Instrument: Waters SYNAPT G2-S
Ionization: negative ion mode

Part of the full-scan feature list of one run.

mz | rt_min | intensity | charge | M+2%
435.278 | 12.18 | 1.7e2 | - | -
279.127 | 12.23 | 2.4e2 | - | -
298.131 | 12.23 | 2.2e2 | - | -
214.052 | 12.23 | 1.7e2 | - | -
792.501 | 12.28 | 3.0e2 | - | -
325.164 | 12.28 | 2.8e2 | - | -
196.062 | 12.28 | 2.6e2 | - | -
263.131 | 12.28 | 2.4e2 | - | -
239.094 | 12.28 | 2.4e2 | - | -
1065.660 | 12.28 | 2.3e2 | - | -
255.124 | 12.28 | 2.2e2 | - | -
391.252 | 12.28 | 2.2e2 | - | -
281.104 | 12.28 | 2.1e2 | - | -
803.109 | 12.33 | 4.8e2 | 1 | 73
381.245 | 12.33 | 4.4e2 | - | -
413.236 | 12.33 | 2.6e2 | - | -
281.142 | 12.33 | 2.6e2 | - | -
237.114 | 12.33 | 2.5e2 | - | -
156.895 | 12.33 | 2.5e2 | - | -
627.457 | 12.33 | 2.3e2 | - | -
138.104 | 12.33 | 2.2e2 | - | -
354.220 | 12.33 | 2.2e2 | - | -
253.109 | 12.33 | 2.0e2 | - | -
350.127 | 12.33 | 1.9e2 | - | -
226.801 | 12.38 | 3.8e2 | - | -
639.456 | 12.38 | 3.0e2 | - | -
215.165 | 12.38 | 2.8e2 | - | -
176.960 | 12.38 | 2.6e2 | - | -
497.335 | 12.38 | 2.5e2 | - | -
627.135 | 12.38 | 2.5e2 | - | -
367.180 | 12.38 | 2.3e2 | - | -
283.155 | 12.38 | 2.2e2 | - | -
287.187 | 12.38 | 2.2e2 | - | -
146.986 | 12.38 | 1.9e2 | - | -
185.082 | 12.38 | 1.9e2 | - | -
305.177 | 12.38 | 1.8e2 | - | -
269.250 | 12.38 | 1.8e2 | - | -
379.180 | 12.43 | 3.0e2 | - | -
331.123 | 12.43 | 2.9e2 | - | -
211.134 | 12.43 | 2.6e2 | - | -
267.124 | 12.43 | 2.6e2 | - | -
225.078 | 12.43 | 2.5e2 | - | -
517.391 | 12.43 | 2.4e2 | - | -
240.026 | 12.43 | 2.4e2 | - | -
199.098 | 12.43 | 2.4e2 | - | -
411.386 | 12.43 | 2.3e2 | - | -
156.981 | 12.43 | 2.0e2 | - | -
685.432 | 12.43 | 1.7e2 | - | -
1064.655 | 12.49 | 4.3e2 | - | -
179.037 | 12.49 | 2.7e2 | - | -
383.147 | 12.49 | 2.3e2 | - | -
227.166 | 12.49 | 2.3e2 | - | -
193.089 | 12.49 | 2.0e2 | - | -
463.310 | 12.54 | 3.1e2 | - | -
554.264 | 12.54 | 2.8e2 | - | -
186.114 | 12.54 | 2.6e2 | - | -
598.512 | 12.54 | 2.1e2 | - | -
301.166 | 12.54 | 1.8e2 | - | -
469.161 | 12.54 | 1.7e2 | - | -
143.988 | 12.61 | 3.6e2 | - | -
467.412 | 12.61 | 2.2e2 | - | -
210.078 | 12.61 | 2.1e2 | - | -
642.383 | 12.61 | 1.8e2 | - | -
287.223 | 12.66 | 2.4e2 | - | -
493.153 | 12.66 | 2.1e2 | - | -
253.182 | 12.66 | 1.9e2 | - | -
93.046 | 12.72 | 2.6e2 | - | -
209.083 | 12.72 | 2.2e2 | - | -
131.013 | 12.72 | 1.9e2 | - | -
135.045 | 12.72 | 1.8e2 | - | -
968.672 | 12.72 | 1.8e2 | - | -
717.535 | 12.72 | 1.8e2 | - | -
803.109 | 12.77 | 4.4e2 | - | -
951.682 | 12.77 | 3.0e2 | - | -
806.416 | 12.77 | 2.9e2 | - | -
152.035 | 12.77 | 2.6e2 | - | -
293.212 | 12.77 | 2.3e2 | - | -
726.391 | 12.77 | 2.2e2 | - | -
579.244 | 12.77 | 2.0e2 | - | -
763.580 | 12.77 | 2.0e2 | - | -
225.112 | 12.77 | 1.9e2 | - | -
327.255 | 12.82 | 3.4e2 | - | -
134.048 | 12.82 | 2.8e2 | - | -
160.892 | 12.82 | 2.7e2 | - | -
738.489 | 12.82 | 1.8e2 | - | -
170.945 | 12.87 | 2.2e2 | - | -
393.233 | 12.87 | 2.0e2 | - | -
950.684 | 12.92 | 3.5e2 | - | -
278.141 | 12.92 | 2.8e2 | - | -
171.066 | 12.92 | 2.6e2 | - | -
354.204 | 12.92 | 2.4e2 | - | -
173.118 | 12.97 | 2.0e2 | - | -
224.057 | 13.02 | 3.0e2 | - | -
395.256 | 13.02 | 2.6e2 | - | -
283.155 | 13.02 | 2.6e2 | - | -
963.658 | 13.02 | 2.5e2 | - | -
207.105 | 13.02 | 1.6e2 | - | -
337.169 | 13.10 | 2.6e2 | - | -
220.180 | 13.10 | 1.6e2 | - | -
323.154 | 13.15 | 2.6e2 | - | -
